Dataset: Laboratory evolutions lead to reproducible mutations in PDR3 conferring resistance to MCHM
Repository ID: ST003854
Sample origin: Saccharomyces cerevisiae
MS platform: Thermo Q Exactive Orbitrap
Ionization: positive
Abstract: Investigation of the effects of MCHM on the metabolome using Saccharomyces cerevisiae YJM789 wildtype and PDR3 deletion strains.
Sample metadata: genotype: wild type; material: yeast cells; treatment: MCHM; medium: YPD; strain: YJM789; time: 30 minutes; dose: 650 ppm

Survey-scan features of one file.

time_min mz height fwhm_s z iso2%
3.09 91.007 2.5e6 3 - -
3.09 112.519 2.4e6 4 - -
3.09 115.964 1.9e6 4 - -
3.09 100.511 1.9e6 5 - -
3.09 491.547 1.8e6 3 3 -
3.09 140.996 1.8e6 4 - -
3.09 157.989 1.6e6 3 - -
3.09 198.018 1.5e6 4 - -
3.09 69.994 1.5e6 4 - -
3.09 132.032 1.4e6 5 - -
3.09 91.009 1.3e6 3 - -
3.09 236.957 1.2e6 5 - -
3.09 182.023 1.1e6 4 - -
3.09 134.530 1.1e6 5 - -
3.09 207.018 9.7e5 5 - -
3.09 112.517 9.3e5 4 - -
3.09 92.504 9.2e5 5 - -
3.09 501.578 9.2e5 4 3 -
3.09 199.015 8.2e5 3 - -
3.09 117.960 8.2e5 5 - -
3.09 227.010 8.1e5 3 - -
3.09 113.519 8.1e5 4 - -
3.09 98.962 7.3e5 4 - -
3.09 160.984 7.1e5 4 - -
3.09 152.047 6.2e5 4 - -
3.09 142.991 5.8e5 5 - -
3.09 70.992 5.8e5 4 - -
3.09 230.005 5.8e5 4 - -
3.09 143.981 5.4e5 5 - -
3.09 145.955 5.2e5 5 - -
3.09 277.974 4.8e5 6 - -
3.09 120.524 4.8e5 3 - -
3.09 110.009 4.4e5 5 - -
3.09 209.013 4.2e5 2 - -
3.09 134.032 4.1e5 4 - -
3.09 139.496 4.1e5 3 - -
3.09 92.007 3.8e5 6 - -
3.09 302.921 3.8e5 3 - -
3.09 236.948 3.7e5 4 - -
3.09 144.957 3.7e5 3 - -
3.09 187.981 3.1e5 3 - -
3.09 108.518 2.8e5 7 - -
3.09 289.889 2.5e5 5 - -
3.09 169.484 2.4e5 4 - -
3.09 100.957 2.2e5 4 - -
3.09 92.005 2.2e5 5 - -
3.09 102.031 1.6e5 6 - -
3.10 120.026 2.3e6 4 - -
3.10 90.527 2.2e6 19 - -
3.10 153.994 2.0e6 6 1 77
3.10 98.014 1.6e6 6 - -
3.10 89.009 1.5e6 6 - -
3.10 121.024 1.1e6 4 - -
3.10 410.522 7.6e5 4 - -
3.10 200.013 6.9e5 4 - -
3.10 262.153 6.4e5 4 - -
3.10 74.531 6.3e5 3 - -
3.10 130.035 5.3e5 6 - -
3.10 157.006 4.0e5 22 - -
3.10 112.967 3.9e5 6 - -
3.10 170.985 3.9e5 22 - -
3.10 94.042 3.8e5 5 - -
3.10 168.484 3.5e5 20 - -
3.10 184.018 3.5e5 3 - -
3.10 195.020 3.1e5 4 - -
3.10 194.022 3.1e5 13 - -
3.10 306.892 2.7e5 5 - -
3.10 72.938 2.7e5 21 - -
3.10 265.195 2.6e5 5 - -
3.10 279.970 2.5e5 5 - -
3.10 628.542 2.4e5 3 - -
3.10 615.279 2.1e5 4 - -
3.10 176.972 1.8e5 18 - -
3.10 233.960 1.7e5 5 - -
3.10 210.933 1.7e5 9 - -
3.11 152.995 2.2e6 24 - -
3.11 68.994 2.0e6 10 - -
3.11 90.009 1.7e6 21 - -
3.11 99.014 1.7e6 7 - -
3.11 328.916 1.6e6 8 1 68
3.11 138.995 1.5e6 22 - -
3.11 115.059 1.4e6 5 - -
3.11 108.016 1.3e6 10 - -
3.11 77.999 1.0e6 22 - -
3.11 97.515 9.4e5 23 - -
3.11 257.465 9.4e5 6 3 -
3.11 111.024 8.1e5 24 - -
3.11 99.010 6.8e5 24 - -
3.11 129.959 6.0e5 20 - -
3.11 287.889 5.0e5 8 - -
3.11 243.018 5.0e5 21 - -
3.11 172.957 4.6e5 22 - -
3.11 97.969 4.5e5 21 - -
3.11 385.693 4.5e5 3 - -
3.11 180.022 4.3e5 7 - -
3.11 140.962 4.3e5 5 - -
3.11 118.526 4.2e5 10 - -
3.11 119.025 3.9e5 9 - -
3.11 213.983 3.9e5 10 - -
3.11 139.963 3.6e5 10 - -
3.11 222.017 3.3e5 8 - -
3.11 223.015 3.3e5 5 - -
3.11 251.192 3.0e5 6 - -
3.11 327.919 3.0e5 5 - -
3.11 326.920 2.5e5 10 - -
3.11 299.913 2.3e5 10 - -
3.11 262.173 2.2e5 20 - -
3.11 138.028 2.1e5 3 - -
3.11 98.516 2.0e5 10 - -
3.11 65.020 2.0e5 14 - -
3.13 170.041 2.6e6 5 - -
3.13 115.558 2.0e6 5 - -
3.13 124.042 2.0e6 4 - -
3.13 296.966 1.9e6 5 1 21
3.13 95.546 1.8e6 5 - -
3.13 74.033 1.8e6 4 - -
3.13 74.531 1.7e6 3 - -
3.13 141.051 1.7e6 5 - -
3.13 103.051 1.3e6 5 - -
3.13 82.014 1.2e6 4 - -
3.13 122.521 1.1e6 5 - -
3.13 169.046 1.1e6 4 - -
3.13 265.016 1.0e6 3 - -
3.13 165.068 1.0e6 5 - -
3.13 104.547 1.0e6 4 - -
3.13 115.061 9.2e5 5 - -
3.13 53.019 9.0e5 5 - -
3.13 83.537 8.5e5 5 - -
3.13 203.007 8.0e5 5 - -
3.13 83.038 7.8e5 4 - -
3.13 92.041 7.4e5 4 - -
3.13 104.049 6.8e5 4 - -
3.13 255.939 6.6e5 5 - -
3.13 211.068 6.0e5 5 - -
3.13 83.040 5.0e5 3 - -
3.13 83.035 4.7e5 4 - -
3.13 104.050 4.6e5 4 - -
3.13 272.942 4.2e5 3 - -
3.13 244.024 4.0e5 6 - -
3.13 91.543 3.7e5 3 - -
3.13 496.878 3.7e5 3 - -
3.13 159.025 3.4e5 14 - -
3.13 172.039 3.3e5 3 - -
3.13 159.969 2.9e5 21 - -
3.13 232.173 2.9e5 3 - -
3.13 111.010 2.9e5 5 - -
3.13 137.526 2.5e5 4 - -
3.13 244.947 2.3e5 5 - -
3.13 108.023 2.3e5 10 - -
3.13 234.178 2.1e5 16 - -
3.13 63.045 1.4e5 8 - -
3.14 147.072 1.5e6 5 - -
3.14 115.059 1.2e6 5 - -
3.14 74.034 5.6e5 6 - -
3.14 471.904 4.4e5 5 - -
3.14 500.911 2.5e5 3 - -
3.14 96.961 2.4e5 18 - -
3.14 306.191 2.3e5 12 - -
3.14 391.284 2.2e5 19 - -
3.14 247.944 2.0e5 6 - -
3.14 364.342 1.6e5 13 - -
3.15 99.014 1.4e6 6 - -
3.15 415.854 1.4e6 4 3 -
3.15 555.595 8.7e5 6 3 -
3.15 304.892 4.1e5 8 - -
3.15 137.988 3.2e5 12 - -
3.15 114.519 2.9e5 6 - -
3.15 160.965 2.9e5 20 - -
3.15 153.501 2.6e5 19 - -
3.15 276.897 2.4e5 15 - -
3.15 199.996 2.4e5 22 - -
3.15 197.013 2.3e5 21 - -
3.15 147.971 1.5e5 4 - -
3.17 251.167 6.9e5 6 - -
3.17 115.517 4.8e5 3 - -
3.17 264.967 2.7e5 21 - -
3.17 206.477 2.4e5 4 - -
3.18 194.975 3.0e6 5 - -
3.18 144.982 2.6e6 14 - -
3.18 102.510 2.5e6 5 - -
3.18 116.015 2.3e6 5 - -
3.18 103.508 1.7e6 5 - -
3.18 190.112 1.4e6 5 - -
3.18 104.508 1.1e6 5 - -
3.18 146.981 1.0e6 17 - -
3.18 149.953 8.1e5 5 - -
3.18 94.503 7.5e5 4 - -
3.18 114.519 5.6e5 4 - -
3.18 162.985 5.5e5 4 - -
3.18 394.164 5.2e5 3 - -
3.18 393.913 5.1e5 4 - -
3.18 235.640 4.9e5 4 - -
3.18 524.882 4.9e5 3 - -
3.18 151.950 4.8e5 4 - -
3.18 209.986 4.5e5 4 - -
3.18 167.780 4.2e5 6 - -
3.18 249.458 4.0e5 4 - -
3.18 336.910 3.5e5 3 - -
3.18 153.949 3.3e5 3 - -
3.18 175.492 3.0e5 11 - -
3.18 196.994 2.1e5 14 - -
3.18 196.787 1.9e5 3 - -
3.19 115.016 2.8e6 6 - -
3.19 93.505 1.0e6 5 - -
3.19 192.124 7.4e5 5 - -
3.19 408.543 5.9e5 4 3 -
3.19 317.507 4.3e5 4 - -
3.19 287.682 4.1e5 3 - -
3.19 95.502 4.1e5 5 - -
3.19 266.166 3.8e5 4 - -
3.19 237.020 3.6e5 27 - -
3.19 164.982 3.6e5 4 - -
3.19 177.780 3.3e5 6 - -
3.19 244.184 3.0e5 3 - -
3.19 258.187 2.9e5 7 - -
3.19 154.967 2.2e5 14 - -
3.19 312.178 2.2e5 3 - -
3.21 195.994 2.2e6 35 - -
3.21 223.161 9.4e5 4 - -
3.21 143.091 9.4e5 4 - -
3.21 130.522 9.2e5 21 - -
3.21 284.172 6.8e5 5 - -
3.21 149.110 6.4e5 4 - -
3.21 252.163 5.5e5 5 - -
3.21 186.788 5.4e5 4 - -
3.21 215.803 4.6e5 4 - -
3.21 247.130 3.8e5 7 - -
3.21 168.445 3.7e5 3 - -
3.21 357.184 3.2e5 6 - -
3.21 119.014 2.7e5 18 - -
3.21 247.658 2.0e5 5 - -
3.22 208.653 1.8e6 5 2 -
3.22 194.650 1.5e6 6 2 -
3.22 199.132 1.4e6 6 2 -
3.22 280.812 1.1e6 4 3 -
3.22 279.165 9.4e5 4 3 -
3.22 130.102 5.7e5 5 - -
3.22 139.438 5.0e5 3 - -
3.22 434.677 3.8e5 3 - -
3.22 420.715 3.0e5 3 - -
3.22 153.113 2.5e5 4 - -
3.22 227.643 2.4e5 8 - -
3.22 259.673 2.3e5 6 - -
3.22 237.164 2.3e5 3 - -
3.22 97.077 1.7e5 22 - -
3.22 239.149 1.6e5 8 - -
3.23 82.023 1.5e6 3 - -
3.23 430.433 1.2e6 4 - -
3.23 173.117 1.0e6 5 - -
3.23 573.576 5.7e5 4 3 -
3.23 222.656 4.9e5 6 - -
3.23 273.174 4.9e5 4 - -
3.23 490.580 4.7e5 6 3 -
3.23 453.234 4.6e5 3 - -
3.23 215.648 4.5e5 6 - -
3.23 230.169 3.7e5 6 - -
3.23 457.237 3.6e5 4 - -
3.23 186.792 3.4e5 6 - -
3.23 111.035 2.9e5 10 - -
3.23 81.518 2.9e5 14 - -
3.23 178.991 1.8e5 16 - -
3.25 312.943 1.8e6 8 - -
3.25 112.039 1.8e6 3 - -
3.25 171.553 1.1e6 6 - -
3.25 430.684 1.1e6 3 - -
3.25 83.518 8.9e5 8 - -
3.25 218.975 8.2e5 39 - -
3.25 237.176 7.9e5 5 - -
3.25 154.486 7.9e5 8 - -
3.25 112.036 4.9e5 7 - -
3.25 158.453 4.7e5 4 - -
3.25 103.035 4.4e5 6 - -
3.25 200.985 4.2e5 6 - -
3.25 118.047 4.0e5 10 - -
3.25 248.995 3.6e5 41 - -
3.25 109.042 3.3e5 8 - -
3.25 376.532 3.3e5 6 - -
3.25 146.519 3.0e5 10 - -
3.25 212.033 2.8e5 6 - -
3.25 256.645 2.7e5 6 - -
3.25 189.980 2.4e5 16 - -
3.25 109.996 1.5e5 10 - -
3.25 178.071 1.4e5 4 - -
3.26 91.024 3.1e6 8 - -
3.26 100.029 3.1e6 10 - -
3.26 180.045 2.9e6 8 1 -
3.26 296.971 2.7e6 6 - -
3.26 103.032 2.6e6 6 - -
3.26 218.985 2.3e6 18 - -
3.26 255.944 2.1e6 6 - -
3.26 70.013 2.0e6 9 - -
3.26 123.046 1.9e6 7 - -
3.26 91.028 1.5e6 6 - -
3.26 171.006 1.5e6 8 - -
3.26 102.038 1.4e6 5 - -
3.26 151.039 1.3e6 6 - -
3.26 146.500 1.2e6 5 - -
3.26 103.038 1.1e6 7 - -
3.26 271.917 1.0e6 8 - -
3.26 143.061 9.7e5 9 - -
3.26 163.491 8.8e5 6 - -
3.26 123.546 8.7e5 8 - -
3.26 259.171 8.5e5 6 - -
3.26 227.046 7.9e5 17 - -
3.26 151.023 7.6e5 25 - -
3.26 384.537 7.5e5 5 3 -
3.26 143.997 7.2e5 9 - -
3.26 106.029 7.0e5 10 - -
3.26 79.019 6.7e5 10 - -
3.26 169.991 6.6e5 7 - -
3.26 104.533 6.2e5 8 - -
3.26 113.534 6.0e5 10 - -
3.26 102.030 6.0e5 6 - -
3.26 144.992 5.6e5 11 - -
3.26 167.515 5.6e5 6 - -
3.26 288.920 5.5e5 16 - -
3.26 103.533 5.4e5 6 - -
3.26 143.011 5.3e5 9 - -
3.26 154.005 5.2e5 7 - -
3.26 168.010 4.9e5 8 - -
3.26 82.020 4.9e5 9 - -
3.26 260.925 4.7e5 28 - -
3.26 102.040 4.5e5 10 - -
3.26 125.535 4.5e5 8 - -
3.26 56.966 4.4e5 9 - -
3.26 184.003 4.4e5 7 - -
3.26 132.552 4.2e5 8 - -
3.26 100.033 4.1e5 6 - -
3.26 273.955 3.9e5 6 - -
3.26 414.551 3.2e5 3 - -
3.26 191.089 3.1e5 13 - -
3.26 177.958 2.9e5 10 - -
3.26 167.506 2.9e5 8 - -
3.26 82.519 2.9e5 6 - -
3.26 125.046 2.7e5 10 - -
3.26 80.989 2.6e5 7 - -
3.26 234.970 2.6e5 4 - -
3.26 225.030 2.6e5 10 - -
3.26 170.576 2.5e5 10 - -
3.26 214.918 2.3e5 6 - -
3.26 115.035 2.3e5 6 - -
3.26 199.510 2.1e5 7 - -
3.26 112.536 2.1e5 8 - -
3.26 231.971 1.9e5 16 - -
3.26 348.933 1.7e5 5 - -
3.26 140.015 1.5e5 3 - -
3.27 174.999 2.6e6 9 2 -
3.27 82.023 2.5e6 6 - -
3.27 185.024 1.9e6 6 - -
3.27 130.509 1.8e6 23 - -
3.27 155.505 1.7e6 5 - -
3.27 336.156 1.1e6 4 3 -
3.27 120.542 1.1e6 7 - -
3.27 84.960 9.4e5 8 - -
3.27 190.505 9.2e5 6 - -
3.27 157.029 6.7e5 6 - -
3.27 192.999 6.6e5 6 - -
3.27 92.523 6.4e5 8 - -
3.27 102.019 5.4e5 5 - -
3.27 240.162 5.0e5 10 - -
3.27 226.146 4.6e5 9 - -
3.27 260.011 4.4e5 17 - -
3.27 166.028 4.3e5 16 - -
3.27 162.547 4.0e5 7 - -
3.27 177.091 4.0e5 10 - -
3.27 176.516 3.7e5 7 - -
3.27 109.035 3.1e5 7 - -
3.27 576.301 3.1e5 5 - -
3.27 260.675 2.6e5 8 - -
3.27 191.023 2.3e5 10 - -
3.27 129.979 2.1e5 8 - -
3.27 213.019 2.0e5 6 - -
3.27 79.516 1.9e5 6 - -
3.27 139.514 1.9e5 5 - -
3.27 236.986 1.8e5 6 - -
3.27 251.671 1.6e5 5 - -
3.29 102.031 1.9e6 8 - -
3.29 102.038 1.8e6 6 - -
3.29 436.715 1.6e6 4 2 -
3.29 145.515 1.1e6 23 - -
3.29 260.002 1.0e6 43 - -
3.29 304.128 8.6e5 4 - -
3.29 187.642 7.0e5 8 - -
3.29 68.994 6.6e5 38 - -
3.29 102.049 6.1e5 8 - -
3.29 358.512 5.9e5 5 3 -
3.29 121.040 5.8e5 18 - -
3.29 178.997 4.8e5 10 - -
3.29 102.029 4.8e5 6 - -
3.29 185.104 4.0e5 6 - -
3.29 205.435 3.8e5 3 - -
3.29 366.212 3.8e5 6 - -
3.29 181.491 3.5e5 6 - -
3.29 131.553 3.4e5 6 - -
3.29 120.045 3.0e5 7 - -
3.29 171.101 3.0e5 3 - -
3.29 116.002 2.9e5 7 - -
3.29 198.491 2.6e5 14 - -
3.29 462.873 2.6e5 9 - -
3.29 106.992 2.4e5 9 - -
